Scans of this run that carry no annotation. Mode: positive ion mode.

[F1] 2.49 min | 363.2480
masses = [99.128,149.040,233.258,247.035,248.099,265.111,289.154,302.964,305.296,317.951,320.281,327.274,328.069,336.938,345.193,346.161]
heights = [25,15,2,100,2,30,2,5,2,2,2,3,3,4,17,5]

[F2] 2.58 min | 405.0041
masses = [92.947,97.027,113.033,121.091,138.055,153.081,164.918,170.171,175.014,176.061,176.989,191.980,199.865,213.046,231.074,352.253,381.871]
heights = [3,100,3,3,3,3,14,4,3,2,3,3,3,6,4,3,4]

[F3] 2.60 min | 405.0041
masses = [97.059,164.909,227.138,258.011,274.954,285.062,287.258,292.754,306.979,329.929,342.247,349.131,360.227,369.008,370.072,386.225,387.149,388.250]
heights = [17,6,5,6,66,11,7,44,100,9,11,13,15,8,4,8,48,15]

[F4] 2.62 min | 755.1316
masses = [204.099,514.428,521.682,552.267,600.285,608.098,617.629,656.957,705.994,718.884,719.628,721.035,725.692,728.424,736.484,737.467,738.510,748.913]
heights = [10,9,10,11,9,90,12,14,11,27,18,17,17,11,47,100,25,12]

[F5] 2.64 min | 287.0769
masses = [177.007,200.117,213.066,215.055,223.190,224.973,227.071,236.793,241.173,242.118,243.021,245.171,251.002,255.157,259.120,259.914,269.043,270.123]
heights = [43,2,3,17,5,6,3,2,4,6,43,7,2,8,2,3,100,13]

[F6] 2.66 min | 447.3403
masses = [141.176,335.065,374.955,381.375,387.126,391.217,392.077,401.206,402.191,403.188,405.733,411.201,412.142,415.068,419.420,429.139,430.265,438.979]
heights = [10,9,12,10,10,30,15,18,17,11,9,24,13,16,12,100,75,9]

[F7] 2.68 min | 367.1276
masses = [90.054,91.053,114.036,116.069,160.040,172.040,176.068,200.035,203.079,208.094,217.061,220.039,232.060,234.055,317.091,335.101,367.127]
heights = [9,3,6,6,100,2,7,6,4,8,44,18,5,8,5,27,4]

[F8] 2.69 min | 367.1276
masses = [114.020,160.009,208.026,232.007,335.078]
heights = [2,100,19,7,20]

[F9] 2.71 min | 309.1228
masses = [91.053,100.038,128.051,136.074,146.061,164.050,174.056,177.099,263.117,309.122]
heights = [3,6,44,14,8,3,100,17,18,25]

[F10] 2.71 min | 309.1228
masses = [128.034,146.081,174.016,177.032,191.116,263.091,263.842,274.066,291.095,292.082,309.120]
heights = [3,2,100,6,2,70,2,2,14,24,16]

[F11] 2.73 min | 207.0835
masses = [89.047,91.108,117.028,119.054,135.108,144.998,147.183,149.165,165.131,179.159,189.103,190.169]
heights = [68,2,100,8,23,83,12,8,4,23,65,4]

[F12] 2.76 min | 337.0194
masses = [141.071,151.029,159.047,163.017,174.929,181.014,183.121,186.960,191.055,221.006,226.973,254.846,278.135,281.053,288.076,307.007,319.149,324.995]
heights = [45,11,16,100,30,22,15,12,10,20,17,14,11,10,21,23,71,12]

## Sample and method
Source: Homo sapiens
Instrument: LTQ Orbitrap Velos
Method: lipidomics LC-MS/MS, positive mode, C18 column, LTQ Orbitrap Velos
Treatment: pandemic H1N1 influenza virus (Cal04)
Extract: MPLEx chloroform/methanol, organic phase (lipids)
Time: 48 h
Material: cultured lung cells, lipid extract
Strain: Calu-3
Study: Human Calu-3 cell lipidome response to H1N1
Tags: omics, lipidomics, H7N9
Repository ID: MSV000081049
